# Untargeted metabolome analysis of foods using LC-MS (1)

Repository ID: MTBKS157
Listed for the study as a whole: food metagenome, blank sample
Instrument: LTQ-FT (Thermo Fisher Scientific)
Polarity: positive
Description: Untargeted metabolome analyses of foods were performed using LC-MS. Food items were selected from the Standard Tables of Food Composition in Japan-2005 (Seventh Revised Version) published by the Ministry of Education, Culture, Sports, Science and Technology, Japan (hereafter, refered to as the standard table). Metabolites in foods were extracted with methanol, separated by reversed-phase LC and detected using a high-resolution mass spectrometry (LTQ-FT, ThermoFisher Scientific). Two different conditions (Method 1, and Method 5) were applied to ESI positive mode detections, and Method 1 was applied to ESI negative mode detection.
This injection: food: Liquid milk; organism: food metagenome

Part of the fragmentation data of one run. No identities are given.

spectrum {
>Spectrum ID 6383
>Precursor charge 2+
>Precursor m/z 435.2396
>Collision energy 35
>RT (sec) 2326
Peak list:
624.342 100
737.399 64
474.175 31
246.203 28
525.329 25
720.471 18
396.247 17
345.140 13
699.431 9
226.152 8
682.439 7
229.186 5
132.969 5
350.393 5
607.610 4
624.962 4
426.779 4
}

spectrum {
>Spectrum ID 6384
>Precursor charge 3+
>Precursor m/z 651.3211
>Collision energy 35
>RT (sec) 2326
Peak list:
882.393 100
441.859 99
1070.563 54
781.599 43
535.889 42
883.492 40
1850.294 38
491.515 34
971.634 30
1938.619 29
486.369 26
1952.532 23
981.611 23
1932.343 21
1942.514 15
392.836 14
521.962 14
1930.518 13
1899.423 12
972.424 12
1872.099 12
784.582 10
}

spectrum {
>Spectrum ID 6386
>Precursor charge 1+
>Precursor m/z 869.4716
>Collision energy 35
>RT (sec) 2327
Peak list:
737.403 100
699.390 80
624.374 55
738.434 42
625.404 26
700.508 24
852.473 12
720.368 10
719.438 9
607.319 8
853.486 7
851.468 6
709.415 5
606.356 5
567.423 5
454.355 4
525.291 4
721.347 4
682.473 4
596.421 4
355.285 4
710.504 3
}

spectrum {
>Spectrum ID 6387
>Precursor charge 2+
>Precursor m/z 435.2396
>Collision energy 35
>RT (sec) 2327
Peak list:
624.342 100
737.384 61
246.175 31
474.178 30
525.337 25
396.197 23
720.439 13
345.262 10
699.495 10
226.149 8
426.630 6
132.945 6
607.077 4
417.152 4
567.515 4
}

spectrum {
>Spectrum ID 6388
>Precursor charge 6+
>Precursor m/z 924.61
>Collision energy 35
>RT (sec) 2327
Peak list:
1082.980 100
831.857 94
873.076 85
1071.476 83
814.055 72
1969.635 57
785.715 50
1028.285 47
954.786 44
1110.227 41
1978.008 40
909.228 39
1972.171 38
1995.518 37
1108.755 33
1109.547 33
902.783 30
1145.820 27
1266.969 24
1067.968 24
1145.107 21
827.637 21
}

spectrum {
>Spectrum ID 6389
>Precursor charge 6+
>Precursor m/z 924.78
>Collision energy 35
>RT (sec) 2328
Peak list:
1980.937 100
1965.166 34
1984.244 26
1987.284 23
1977.084 21
1963.436 18
1888.703 13
1990.863 10
1967.032 9
1946.318 8
1861.696 8
1970.071 8
1991.555 7
1972.526 7
831.948 7
1083.216 7
814.184 6
1071.434 6
1110.076 5
950.203 5
1072.346 5
872.573 5
}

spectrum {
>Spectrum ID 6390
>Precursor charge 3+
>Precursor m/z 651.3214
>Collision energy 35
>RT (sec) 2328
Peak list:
441.759 100
882.429 89
1823.609 53
1070.596 39
1914.272 35
535.957 30
491.207 29
781.575 23
971.594 23
1946.475 18
618.815 16
883.380 14
442.387 14
1071.766 13
1769.758 10
1949.234 9
612.670 8
491.880 7
831.147 7
522.332 7
504.499 7
486.273 7
}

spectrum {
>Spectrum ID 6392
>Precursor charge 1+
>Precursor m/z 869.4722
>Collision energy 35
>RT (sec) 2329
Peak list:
737.378 100
699.383 77
624.368 58
738.496 38
700.370 25
625.410 24
852.497 12
720.479 9
719.468 8
709.538 8
851.559 7
525.312 6
682.489 5
567.387 5
606.406 5
853.485 5
607.505 5
355.230 4
596.504 4
683.533 3
454.280 3
}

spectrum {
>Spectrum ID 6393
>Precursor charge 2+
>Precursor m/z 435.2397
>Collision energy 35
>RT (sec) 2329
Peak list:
624.370 100
737.398 62
246.175 42
474.213 37
525.270 26
720.210 25
396.203 21
345.214 16
133.055 13
699.446 13
350.216 7
682.348 4
738.590 4
225.973 4
397.189 3
}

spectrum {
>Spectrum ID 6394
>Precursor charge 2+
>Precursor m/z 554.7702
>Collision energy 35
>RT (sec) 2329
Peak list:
695.339 100
694.367 79
415.250 50
905.417 45
416.386 38
696.437 29
904.573 27
453.097 27
439.329 20
906.512 17
893.447 14
205.115 9
453.761 9
546.306 8
417.325 8
206.111 7
894.585 6
187.855 6
523.256 5
537.250 4
444.678 4
421.662 3
}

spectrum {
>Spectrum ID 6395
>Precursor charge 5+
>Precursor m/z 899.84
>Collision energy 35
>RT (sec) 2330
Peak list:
1079.376 100
1914.308 80
1061.586 73
863.690 54
849.413 40
1033.252 39
843.842 25
1969.032 19
879.843 13
1984.405 13
800.828 13
1912.837 12
826.987 12
1054.779 11
859.983 10
1950.121 9
1986.943 8
1952.698 7
1037.392 7
1993.757 7
840.259 6
850.487 6
}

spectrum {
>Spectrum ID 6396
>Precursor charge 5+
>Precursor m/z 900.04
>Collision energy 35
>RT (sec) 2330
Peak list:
863.655 100
1079.242 74
1061.479 63
1879.509 47
849.512 36
1985.290 33
1963.682 32
1990.272 27
1971.375 27
1929.017 26
1993.010 19
1988.658 19
1033.061 17
1984.531 17
1904.222 15
1920.592 14
1932.836 13
840.797 13
940.441 11
860.618 10
830.244 9
1028.947 8
}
